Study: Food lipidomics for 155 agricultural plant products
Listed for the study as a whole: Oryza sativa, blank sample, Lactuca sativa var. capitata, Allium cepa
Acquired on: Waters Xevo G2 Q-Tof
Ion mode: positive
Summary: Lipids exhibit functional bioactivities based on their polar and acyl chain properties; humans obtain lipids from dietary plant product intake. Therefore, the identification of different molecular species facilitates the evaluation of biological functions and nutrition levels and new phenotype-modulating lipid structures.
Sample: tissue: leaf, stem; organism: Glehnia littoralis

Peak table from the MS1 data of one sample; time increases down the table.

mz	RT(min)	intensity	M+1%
926.8979	10.89	6.1e2	-
959.8316	10.89	4.7e2	-
988.9553	10.89	3.2e2	-
957.9222	10.90	9.7e2	-
1024.9171	10.90	5.1e2	-
960.8461	10.90	4.8e2	-
878.8913	10.90	4.4e2	-
982.9208	10.90	1.3e3	-
1071.0029	10.90	3.8e2	-
954.7886	10.90	3.0e2	-
759.5694	10.90	2.8e2	-
988.9245	10.91	1.8e3	79
1006.9178	10.91	8.3e2	-
301.2046	10.92	5.5e2	-
129.1064	10.92	3.8e2	-
871.5537	10.92	3.4e2	-
392.2853	10.92	3.3e2	-
429.3867	10.92	2.9e2	-
241.1984	10.92	2.6e2	-
950.9024	10.93	7.9e2	-
114.0899	10.93	4.0e2	-
714.5143	10.93	3.4e2	-
1248.0869	10.94	1.1e3	-
1046.7699	10.94	9.6e2	-
1006.9357	10.94	5.8e2	-
1010.9239	10.94	3.8e2	-
188.9671	10.94	3.5e2	-
682.6550	10.94	2.6e2	-
989.9049	10.95	8.4e2	-
1024.9503	10.95	3.2e2	-
958.8991	10.95	2.8e2	-
758.5649	10.96	8.7e2	-
983.9221	10.96	6.6e2	-
690.5053	10.96	6.1e2	-
1015.9509	10.96	4.9e2	-
1289.1105	10.96	3.4e2	-
1175.0272	10.97	4.2e2	-
916.8814	10.97	4.2e2	-
279.1603	10.97	3.9e2	-
392.2764	10.98	3.8e2	-
1289.0875	10.98	3.1e2	-
338.3452	10.99	7.1e2	-
1007.9352	10.99	4.9e2	-
915.8821	10.99	3.3e2	-
871.5529	10.99	3.3e2	-
1084.9742	10.99	7.8e2	-
929.8950	10.99	6.1e2	-
1014.9494	10.99	6.1e2	-
139.1217	10.99	5.4e2	-
301.2168	10.99	5.4e2	-
914.8555	10.99	4.8e2	-
1009.9459	10.99	2.9e2	-
158.1597	10.99	2.6e2	-
915.8661	11.00	5.5e2	-
183.1495	11.00	4.1e2	-
151.1231	11.00	4.0e2	-
1064.9640	11.01	7.5e2	-
207.1581	11.01	4.5e2	-
1024.9826	11.01	3.4e2	-
1028.9148	11.01	3.2e2	-
427.3823	11.02	8.6e2	-
1008.9390	11.02	6.3e2	-
1050.9534	11.02	5.3e2	-
750.7011	11.02	4.6e2	-
111.0961	11.03	4.6e2	-
749.6898	11.03	4.1e2	-
338.3372	11.03	3.0e2	-
1022.9589	11.04	1.2e3	-
999.8798	11.04	7.1e2	57
983.9179	11.04	6.3e2	-
1064.9788	11.04	5.3e2	-
1045.9595	11.04	5.0e2	-
766.7162	11.04	4.4e2	-
125.1087	11.05	3.7e2	-
1288.1087	11.05	2.9e2	-
149.9349	11.06	8.1e2	-
1111.0000	11.06	4.0e2	-
190.9536	11.07	9.3e2	-
1112.0276	11.07	6.2e2	-
155.1198	11.07	3.1e2	-
1046.9797	11.07	2.6e2	-
1083.8010	11.08	1.5e3	63
1126.0363	11.08	9.6e2	-
1065.9866	11.08	5.2e2	-
1032.9832	11.08	3.8e2	-
1040.9726	11.08	3.4e2	-
758.5692	11.09	8.4e2	-
137.1096	11.09	4.5e2	-
969.9241	11.09	3.6e2	-
1128.0277	11.09	3.0e2	-
198.1650	11.09	2.6e2	-
1126.9958	11.09	2.6e2	-
188.9575	11.10	8.0e2	-
940.8916	11.10	5.8e2	-
1175.0587	11.10	4.1e2	-
968.8801	11.10	3.4e2	-
129.1069	11.10	3.2e2	-
429.3710	11.11	5.6e2	-
1000.8703	11.11	3.1e2	-
941.9093	11.12	6.7e2	40
